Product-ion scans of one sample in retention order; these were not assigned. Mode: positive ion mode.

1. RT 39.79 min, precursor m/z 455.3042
57.071	3
59.050	7
69.070	2
71.086	3
81.070	3
83.086	2
86.097	3
95.086	3
97.101	2
98.976	2
101.060	3
104.108	2
116.986	3
129.052	4
220.936	4
272.278	2
335.261	4
353.273	20
354.276	3
367.252	3
371.283	3
391.288	4
409.299	100
410.303	14
427.310	7
455.306	3

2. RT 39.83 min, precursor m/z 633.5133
59.050	6
69.071	3
95.086	2
341.238	2
347.174	6
349.241	47
350.246	4
367.252	100
368.255	11
375.192	6
377.204	14
385.264	15

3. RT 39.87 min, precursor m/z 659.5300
59.050	4
69.071	5
83.086	3
97.101	4
101.060	3
111.117	4
307.263	2
349.241	52
350.244	4
367.252	100
368.254	7
371.195	3
372.196	3
373.188	15
374.214	9
375.205	48
376.207	8
377.204	3
385.263	16
393.216	7
585.050	3

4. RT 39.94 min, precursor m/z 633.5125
59.050	5
71.086	3
89.060	3
347.172	4
349.241	47
350.246	5
367.252	100
368.255	8
375.193	6
376.204	4
377.204	14
385.262	15

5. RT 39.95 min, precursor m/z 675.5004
57.071	2
59.050	24
89.060	2
117.091	3
351.277	3
363.198	16
364.212	2
365.214	100
366.218	9
367.254	3
369.287	11
383.225	40
384.227	3

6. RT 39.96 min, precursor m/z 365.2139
57.069	2
67.053	2
83.085	2
90.976	2
95.084	3
101.058	6
257.082	3
266.248	7
267.250	3
272.872	2
274.871	2
304.223	7
333.261	24
334.265	2
338.800	6
343.162	4
345.177	7
351.274	96
352.277	11
359.167	4
361.182	10
363.198	90
365.214	100

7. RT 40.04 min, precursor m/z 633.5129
59.050	6
83.086	2
90.977	3
97.102	2
347.174	5
349.241	50
350.244	5
367.252	100
368.256	11
375.194	6
376.205	2
377.206	16
385.260	12

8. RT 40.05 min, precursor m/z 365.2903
57.070	3
83.085	3
89.059	2
90.976	3
95.086	4
101.060	6
109.101	2
257.083	2
266.248	7
270.876	2
274.871	3
304.223	9
333.261	24
334.263	3
338.802	8
343.161	3
345.178	7
351.274	100
352.277	16
359.165	4
361.183	11
363.198	86

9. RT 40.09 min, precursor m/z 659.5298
59.050	4
69.071	2
97.102	3
101.060	2
111.117	3
349.241	48
350.245	4
367.252	100
368.255	7
371.194	3
372.195	2
373.191	12
374.213	6
375.205	37
376.208	6
377.202	3
385.263	14
393.217	5
585.056	3

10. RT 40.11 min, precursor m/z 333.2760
57.071	9
71.086	2
95.086	2
98.985	27
176.938	3
176.989	2
180.865	6
242.864	13
256.131	2
260.875	94
261.876	13
269.268	2
271.273	5
272.222	2
286.854	27
287.856	6
304.865	100
305.867	18

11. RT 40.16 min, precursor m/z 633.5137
57.071	3
59.050	7
69.071	4
81.070	3
83.086	2
89.060	3
90.977	2
341.235	3
347.175	6
349.241	51
350.244	6
367.252	100
368.257	8
373.208	3
375.193	7
377.204	14
378.209	2
385.263	22

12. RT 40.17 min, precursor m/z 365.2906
57.070	3
59.049	2
66.946	4
69.070	2
71.085	2
81.069	2
83.085	2
89.059	2
90.976	2
95.085	3
101.059	7
109.100	2
172.942	2
190.952	2
266.248	9
267.251	3
270.876	2
271.099	2
274.872	3
285.115	2
293.118	2
304.223	9
333.262	22
334.264	4
338.801	11
343.161	3
345.178	6
351.274	100
352.278	15
359.166	3
361.183	11
363.198	89

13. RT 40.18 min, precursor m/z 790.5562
57.071	5
59.050	11
70.954	2
75.938	2
81.071	3
86.097	6
90.977	5
95.086	3
117.092	3
137.095	2
184.073	58
185.077	6
223.108	2
280.042	3
369.173	3
371.193	22
373.208	100
375.204	4
377.206	11
378.208	3
391.219	11
493.325	28
555.464	2
564.362	59
565.368	10
613.970	3
790.555	90

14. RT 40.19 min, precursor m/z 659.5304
59.050	6
69.070	4
83.086	3
89.060	2
97.101	3
101.060	2
111.117	3
307.263	2
349.241	52
350.244	3
367.252	100
368.257	8
371.195	4
372.195	3
373.191	13
374.214	6
375.206	36
376.209	5
377.204	3
385.263	14
393.216	5
585.055	3

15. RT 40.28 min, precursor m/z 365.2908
69.069	2
83.084	2
90.975	3
95.084	3
101.058	6
115.074	2
229.051	3
257.081	3
266.248	9
267.250	3
270.876	2
272.872	2
274.871	3
304.222	10
333.262	22
334.265	4
338.801	8
343.162	2
345.178	6
351.274	100
352.277	14
359.166	4
361.183	12
363.198	87

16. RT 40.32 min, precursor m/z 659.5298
59.050	6
69.071	3
83.086	3
89.060	2
97.102	3
101.060	4
109.102	2
111.117	4
307.263	2
349.241	59
350.246	3
367.252	100
368.257	7
371.187	3
372.196	3
373.190	12
374.214	6
375.205	33
376.208	6
377.205	3
385.262	15
393.216	5
585.053	3

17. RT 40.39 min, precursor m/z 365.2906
57.071	5
59.050	3
69.070	4
71.086	4
81.070	3
83.086	3
89.060	3
90.948	3
90.977	5
95.086	3
97.102	3
101.060	10
109.102	2
115.076	2
119.019	3
165.036	2
229.052	6
266.248	10
267.251	3
270.877	3
272.874	3
274.874	5
304.223	10
333.262	22
334.265	4
338.801	12
343.161	5
345.177	9
351.274	100
352.277	13
359.167	3
361.182	14
363.198	95

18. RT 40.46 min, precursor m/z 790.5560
57.071	3
59.050	12
86.097	3
90.977	3
104.107	2
116.097	2
184.074	95
185.077	13
361.304	2
371.193	16
373.209	58
391.217	6
435.656	3
475.314	5
493.327	31
564.362	73
565.366	6
790.557	100

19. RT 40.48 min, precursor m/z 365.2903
57.071	6
59.050	3
67.055	2
69.070	4
71.086	3
81.070	3
83.086	4
89.060	3
90.977	7
95.086	4
97.101	4
101.060	12
105.004	5
109.101	4
119.020	6
190.953	3
229.052	7
266.249	11
267.252	3
270.877	4
272.874	3
274.872	5
304.223	15
310.839	4
333.262	22
334.264	4
338.801	16
339.803	3
343.160	5
345.179	8
351.274	100
352.276	15
359.166	4
361.182	16
363.198	93

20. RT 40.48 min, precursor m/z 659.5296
57.071	3
59.050	7
69.071	5
83.086	4
97.102	5
101.060	5
111.117	5
291.268	3
349.241	58
350.245	5
367.252	100
368.256	10
373.188	14
374.214	6
375.205	28
376.207	5
385.262	14
393.216	4
585.056	3

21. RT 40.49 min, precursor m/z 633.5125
59.050	12
69.071	3
89.060	5
90.977	6
95.086	3
111.117	3
114.870	2
184.076	2
223.777	2
279.115	3
341.237	4
347.173	3
349.241	74
350.245	4
359.248	3
367.252	100
368.257	11
373.212	2
374.191	4
375.193	4
377.203	17
385.263	12
417.503	2
428.376	3
508.724	3

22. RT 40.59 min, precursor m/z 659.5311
59.050	7
69.071	3
83.086	3
97.102	3
101.060	5
111.117	4
349.241	55
350.245	4
367.252	100
368.256	9
373.195	15
374.210	4
375.206	32
376.207	4
385.263	13
393.218	6

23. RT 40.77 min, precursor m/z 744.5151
59.050	10
59.996	2
71.086	3
81.070	2
86.097	3
89.060	3
90.977	4
101.060	3
184.074	100
189.053	3
367.250	2
477.328	3
548.371	3
554.089	2
556.671	2
642.279	2
673.473	13
744.514	65

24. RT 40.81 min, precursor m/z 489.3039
57.070	2
69.070	1
176.992	2
340.795	2
362.781	2
364.781	1
409.229	4
445.269	3
447.282	2
489.301	100

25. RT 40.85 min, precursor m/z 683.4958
69.071	4
81.070	2
83.086	5
95.086	2
97.102	5
111.117	4
123.117	2
291.267	2
307.264	4
369.177	4
371.193	40
372.196	2
373.208	100
374.211	8
389.204	4
391.219	16

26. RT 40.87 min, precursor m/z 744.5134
59.050	4
66.930	6
86.097	3
87.044	1
90.977	4
184.073	50
185.076	1
320.185	3
431.325	2
461.263	1
477.331	3
504.373	1
532.299	5
548.370	5
655.471	1
673.474	19
674.482	3
744.514	100

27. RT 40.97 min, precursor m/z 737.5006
59.050	4
62.951	2
68.095	2
90.977	5
101.061	2
120.966	3
159.077	2
194.795	2
303.220	2
406.354	2
469.484	2
737.503	100

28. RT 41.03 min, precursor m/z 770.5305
59.050	4
86.097	6
90.977	8
184.073	100
441.299	7
442.306	3
546.347	2
699.493	17
700.495	2
770.530	83

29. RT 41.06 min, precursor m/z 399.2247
55.055	15
57.071	33
59.050	37
67.055	22
69.071	100
71.086	40
81.071	47
83.086	31
85.102	23
86.097	22
93.070	15
95.086	46
97.102	21
101.060	15
107.086	12
109.102	41
111.045	15
111.117	63
121.101	21
123.117	13
129.054	18
133.102	14
135.117	15
147.117	14
184.073	12
258.878	14
260.875	12
304.866	17
306.865	12
333.279	15
344.794	16
347.175	16
371.174	18
381.215	31
384.227	13
397.206	15

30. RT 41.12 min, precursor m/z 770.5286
59.050	2
86.097	1
90.977	1
184.073	27
185.077	1
292.165	1
348.216	3
429.309	3
475.315	6
489.294	2
502.362	2
518.322	1
546.350	5
560.331	6
653.489	1
681.487	1
699.491	24
700.493	3
742.530	1
770.529	100

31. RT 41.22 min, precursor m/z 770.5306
59.050	3
86.097	4
90.977	4
104.108	2
184.073	100
441.296	3
442.303	2
475.313	2
546.349	3
699.484	13
770.531	65

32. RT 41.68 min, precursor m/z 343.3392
57.071	6
59.032	4
61.011	3
67.055	4
69.071	4
71.086	4
73.047	9
75.027	14
77.042	15
79.022	5
81.070	4
83.086	5
91.058	35
93.037	39
95.086	5
97.102	7
105.074	14
109.102	3
111.117	3
119.089	7
125.133	3
133.104	3
147.119	3
161.135	3
175.151	3
208.876	5
240.233	4
243.084	5
270.876	6
274.872	7
279.231	2
282.243	100
282.278	9
283.247	9
329.323	4
333.249	10

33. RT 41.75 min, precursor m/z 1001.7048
90.977	2
315.158	4
441.298	100
442.300	12
579.793	3
580.297	3
583.397	100
584.400	18
610.749	2

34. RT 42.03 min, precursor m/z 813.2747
59.050	3
86.097	4
184.073	84
185.077	2
196.959	2
260.889	2
262.887	13
280.903	2
292.880	2
294.877	17
298.874	2
304.878	14
305.881	11
306.877	57
311.891	3
312.888	21
322.890	26
323.892	23
324.888	100
325.888	3
336.889	7
354.899	7
583.399	8
629.474	3

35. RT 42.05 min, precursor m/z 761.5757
59.050	1
89.060	1
90.977	1
92.869	1
105.907	1
172.960	1
184.074	22
185.077	1
237.288	1
298.041	1
394.465	1
426.453	1
439.089	1
448.254	1
583.400	7
584.404	2
761.575	100

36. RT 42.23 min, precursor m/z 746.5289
59.050	1
184.073	6
292.164	1
350.229	2
403.295	3
449.300	3
476.346	1
491.308	2
520.336	6
521.341	1
562.347	4
563.350	1
629.491	1
657.481	1
675.492	20
676.498	3
718.533	1
746.529	100

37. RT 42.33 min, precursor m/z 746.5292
59.050	6
80.949	2
90.977	5
184.074	48
185.079	2
192.842	1
403.292	2
520.338	6
562.342	2
675.492	23
746.529	100

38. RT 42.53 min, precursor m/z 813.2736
59.050	8
70.037	4
84.958	4
86.097	4
90.977	9
107.124	4
115.000	4
151.105	4
184.073	75
262.888	18
275.860	4
293.883	4
294.879	9
304.879	18
305.882	5
306.877	61
312.889	23
322.889	32
323.892	9
324.887	100
567.750	4
583.392	6

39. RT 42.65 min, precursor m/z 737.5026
59.050	3
85.064	2
90.977	3
184.073	13
221.093	2
534.718	2
737.503	100

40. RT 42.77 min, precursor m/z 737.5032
59.050	3
89.060	2
90.977	5
113.855	2
177.937	2
184.073	13
350.173	2
444.966	3
466.918	3
737.503	100

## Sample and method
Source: Bathymodiolus azoricus
Instrument: Q Exactive
Preparation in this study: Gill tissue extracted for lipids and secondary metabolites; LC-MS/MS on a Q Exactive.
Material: gill tissue
Data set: Bathymodiolus comp
Repository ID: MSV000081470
